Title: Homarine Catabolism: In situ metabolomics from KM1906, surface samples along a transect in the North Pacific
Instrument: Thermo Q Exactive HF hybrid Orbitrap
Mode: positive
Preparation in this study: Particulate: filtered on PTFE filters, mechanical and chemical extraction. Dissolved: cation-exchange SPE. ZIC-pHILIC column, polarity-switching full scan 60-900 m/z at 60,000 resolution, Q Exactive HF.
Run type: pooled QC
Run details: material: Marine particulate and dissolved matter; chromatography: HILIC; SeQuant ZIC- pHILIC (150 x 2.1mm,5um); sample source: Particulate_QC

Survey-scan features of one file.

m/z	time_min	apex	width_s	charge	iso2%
439.995	17.60	3.3e4	34	-	-
131.118	17.62	3.1e4	8	-	-
81.045	17.63	6.5e4	34	-	-
83.039	17.63	4.2e4	24	-	-
415.982	17.63	3.8e4	82	-	-
192.954	17.63	3.4e4	51	-	-
72.082	17.65	2.4e5	10	-	-
95.061	17.65	1.4e5	11	-	-
159.022	17.65	1.2e5	5	-	-
85.052	17.65	1.2e5	7	-	-
120.056	17.65	9.0e4	11	-	-
127.073	17.65	8.1e4	24	-	-
216.095	17.65	6.8e4	4	-	-
144.138	17.65	3.6e4	8	-	-
251.985	17.65	3.3e4	31	-	-
102.536	17.65	3.2e4	5	-	-
153.033	17.65	3.2e4	14	-	-
95.050	17.66	2.1e5	18	-	-
70.066	17.66	1.2e5	13	-	-
97.040	17.66	9.2e4	15	-	-
69.045	17.66	8.1e4	15	-	-
353.936	17.66	6.0e4	49	-	-
101.028	17.66	5.5e4	8	-	-
84.056	17.66	4.6e4	22	-	-
215.164	17.66	4.1e4	85	-	-
126.035	17.66	3.8e4	30	-	-
126.066	17.66	3.7e4	89	-	-
149.117	17.66	3.0e4	8	-	-
140.997	17.68	1.2e5	162	-	-
161.063	17.68	7.0e4	19	-	-
96.056	17.68	6.8e4	14	-	-
110.072	17.68	6.0e4	15	-	-
99.056	17.68	4.8e4	58	-	-
95.546	17.68	4.1e4	25	-	-
105.074	17.68	3.3e4	22	-	-
359.139	17.69	7.2e4	34	-	-
228.019	17.71	3.9e4	9	-	-
274.274	17.71	3.9e4	20	-	-
122.072	17.72	3.6e4	15	-	-
167.013	17.72	3.3e4	21	-	-
